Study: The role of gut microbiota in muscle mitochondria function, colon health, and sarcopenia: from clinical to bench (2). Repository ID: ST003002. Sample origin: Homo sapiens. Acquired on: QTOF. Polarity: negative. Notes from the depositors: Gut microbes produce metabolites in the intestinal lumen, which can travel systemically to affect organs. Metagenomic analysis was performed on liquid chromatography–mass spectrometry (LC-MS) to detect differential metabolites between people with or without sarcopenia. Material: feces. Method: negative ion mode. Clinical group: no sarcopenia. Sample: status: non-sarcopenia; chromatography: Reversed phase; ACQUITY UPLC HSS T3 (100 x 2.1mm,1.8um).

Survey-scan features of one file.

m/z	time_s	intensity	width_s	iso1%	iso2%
353.100	236	2.3e3	2	-	-
250.033	236	1.9e3	3	-	-
121.066	237	3.7e4	3	7	-
331.118	237	1.9e4	2	15	-
106.043	237	5.7e3	3	9	-
210.041	237	2.3e3	4	-	-
329.891	237	2.0e3	4	-	-
457.980	237	1.6e3	3	-	-
98.067	240	8.1e4	3	4	-
156.072	240	5.6e4	3	7	1
112.082	240	5.5e3	4	9	-
318.909	240	1.9e3	3	-	-
155.065	240	1.8e3	3	-	-
316.912	240	1.7e3	4	-	-
97.060	241	2.7e3	3	-	-
220.061	244	1.3e4	3	11	-
128.051	244	2.5e3	4	17	-
174.056	244	1.6e3	4	-	-
116.050	244	1.5e3	4	-	-
349.118	244	1.4e3	4	22	-
204.067	245	1.1e5	3	7	1
158.061	245	8.2e3	4	12	-
144.045	245	5.3e3	4	9	-
328.930	245	3.9e3	4	13	56
125.874	245	1.8e3	4	-	-
409.139	245	1.7e3	3	-	-
249.051	245	1.7e3	4	-	-
130.066	245	1.5e3	4	-	-
423.118	245	1.5e3	3	23	-
146.061	245	1.4e3	4	-	-
535.326	246	1.3e3	3	30	-
101.061	247	4.4e3	3	-	-
143.865	252	1.8e3	40	-	-
101.061	256	6.9e4	3	4	-
315.123	257	1.9e3	3	-	-
519.332	257	9.7e3	3	27	5
555.308	257	3.0e3	3	32	29
317.139	258	4.6e3	3	16	-
380.134	258	2.3e3	3	29	-
165.072	260	1.9e4	3	9	-
121.082	260	1.4e4	3	8	-
195.066	261	6.9e3	3	13	-
319.930	261	2.9e3	3	-	-
321.927	261	2.0e3	3	-	-
157.087	262	1.8e3	31	-	-
361.128	264	2.6e3	3	20	-
235.000	265	2.1e4	3	9	7
278.990	265	1.9e4	3	12	7
174.997	265	4.4e3	4	9	-
245.139	265	2.2e3	3	-	-
150.002	265	1.8e3	3	-	-
187.098	265	8.0e3	3	9	-
487.236	268	1.5e3	3	28	-
329.103	269	3.1e4	3	14	2
235.139	269	5.5e3	3	12	-
390.082	269	2.4e3	3	22	-
327.087	269	1.7e3	3	25	-
392.098	270	1.4e4	3	15	3
121.029	270	3.4e3	3	-	-
365.079	270	1.7e3	4	-	-
417.990	270	1.5e3	3	26	33
319.190	272	3.6e3	3	20	-
410.159	273	1.8e3	3	18	-
519.331	274	1.8e3	7	30	-
159.102	276	5.1e3	23	10	-
91.056	276	1.6e3	3	-	-
317.150	276	7.2e3	2	16	-
445.189	278	2.6e3	3	25	-
365.114	279	5.4e3	3	19	-
367.129	279	4.3e3	3	21	-
297.097	281	1.5e3	3	-	-
283.118	283	4.1e3	3	13	-
591.317	283	2.8e4	5	25	-
654.311	283	3.0e3	5	35	-
243.124	283	2.6e3	3	-	-
589.302	284	4.4e4	4	26	-
593.333	284	1.8e4	4	24	4
652.297	284	4.5e3	4	37	-
656.327	284	2.0e3	4	36	-
687.269	284	1.7e3	6	43	-
317.150	284	3.9e3	3	19	-
199.097	284	2.8e3	4	-	-
493.243	287	2.1e3	2	31	-
319.165	288	3.8e3	3	23	-
407.279	291	2.6e3	3	19	-
159.103	297	1.5e3	3	-	-
413.199	299	1.7e3	4	26	-
501.320	302	1.9e3	4	36	-
351.134	302	2.1e3	3	26	-
651.384	304	1.6e3	3	35	-
305.081	309	3.1e4	3	7	3
376.103	309	9.5e3	4	17	-
313.108	309	8.5e3	4	18	-
349.084	309	1.6e3	3	24	33
221.843	312	3.9e3	116	-	-
146.966	314	1.5e3	169	-	-
407.279	316	1.2e4	3	21	4
443.256	317	3.2e3	3	23	33
188.072	317	2.2e3	3	-	-
127.077	318	2.4e5	3	5	-
171.103	318	2.1e3	42	-	-
288.039	318	1.7e3	3	-	-
212.053	318	1.5e3	3	-	-
213.113	319	3.3e3	3	16	-
209.079	319	3.3e3	3	14	-
285.065	319	2.5e3	3	13	-
115.077	319	3.3e3	3	-	-
149.061	321	2.1e3	3	-	-
479.263	321	2.1e3	3	29	-
407.279	322	2.5e3	6	-	-
173.118	323	7.1e3	22	11	-
445.189	323	1.7e3	3	25	-
589.233	323	1.8e3	3	33	-
195.811	328	8.0e3	187	-	-
405.264	330	3.4e3	3	19	-
272.129	331	1.1e4	3	15	-
174.997	331	1.8e3	3	-	-
385.168	334	1.5e3	4	24	-
219.845	334	6.7e3	93	-	-
259.816	335	1.9e3	115	-	-
255.822	339	5.7e3	127	-	-
170.997	339	2.7e3	4	-	-
257.819	340	5.5e3	126	-	-
209.949	342	3.9e3	35	-	-
204.100	344	2.2e4	3	11	-
199.805	345	4.5e3	179	-	-
465.238	345	1.7e3	4	24	41
407.280	345	9.8e4	3	17	2
443.256	345	3.2e4	3	17	23
470.275	345	1.6e4	3	21	4
815.566	345	1.1e4	2	41	10
61.989	345	6.4e3	4	-	-
568.120	345	2.2e3	3	26	82
492.256	345	1.9e3	3	25	-
532.143	345	1.5e3	3	28	59
197.808	346	9.1e3	184	-	-
445.189	346	1.5e3	4	21	-
242.176	348	4.8e3	3	15	-
465.285	349	1.5e3	3	28	-
360.108	351	1.8e4	3	16	2
297.113	351	8.2e3	3	18	-
333.089	351	4.2e3	3	20	32
411.105	351	2.2e3	3	22	-
485.220	351	2.2e3	4	32	-
405.263	352	3.1e3	7	-	-
329.232	353	2.0e3	6	20	-
301.201	360	1.4e3	3	-	-
185.118	362	2.2e3	42	-	-
229.144	363	1.6e3	3	-	-
187.134	365	6.7e3	27	-	-
407.280	371	3.2e4	3	19	3
443.256	371	8.5e3	3	23	29
470.275	371	3.1e3	3	28	-
815.565	371	1.6e3	2	43	-
487.236	374	2.7e3	9	29	12
459.238	375	1.1e4	3	22	5
522.233	375	5.1e3	3	26	-
343.045	377	1.5e3	7	22	-
573.240	378	5.1e4	3	25	4
636.234	378	5.0e3	3	30	-
405.264	379	2.1e4	4	19	-
441.240	380	4.6e3	5	25	33
503.336	381	3.6e3	3	34	-
465.285	381	6.5e3	3	22	-
415.215	382	1.3e3	4	27	-
367.158	385	3.5e3	4	18	-
471.242	387	9.1e4	4	18	4
493.223	387	1.8e3	5	27	-
573.239	389	5.7e3	3	30	7
487.236	391	4.6e3	4	24	7
143.108	391	1.7e3	34	-	-
469.226	392	1.7e4	5	-	-
497.347	401	4.3e3	3	26	-
239.059	401	3.1e3	3	-	-
473.302	401	2.7e3	3	28	30
223.028	401	2.5e3	3	-	-
500.321	401	1.4e3	3	36	-
471.242	402	1.1e5	4	18	4
493.222	402	2.1e3	6	30	-
407.279	402	6.5e3	3	23	-
443.255	402	2.0e3	3	29	37
375.184	405	2.4e3	6	-	-
201.149	405	6.3e3	32	-	-
227.129	406	3.1e3	3	-	-
225.926	407	1.8e3	67	-	-
199.133	407	1.8e3	53	-	-
618.224	408	5.0e3	3	38	8
209.949	408	5.1e3	30	16	17
217.003	409	3.6e3	196	-	-
399.147	409	3.4e3	4	23	-
243.899	409	3.0e3	33	-	-
219.978	410	2.6e3	128	-	-
183.139	411	1.4e3	3	-	-
227.129	412	1.7e4	3	9	-
405.263	413	1.7e3	4	25	-
813.549	413	2.4e3	2	49	-
468.258	413	1.8e3	3	-	-
407.280	414	1.2e5	4	18	2
815.567	414	1.1e5	3	42	7
443.257	414	7.8e4	3	17	23
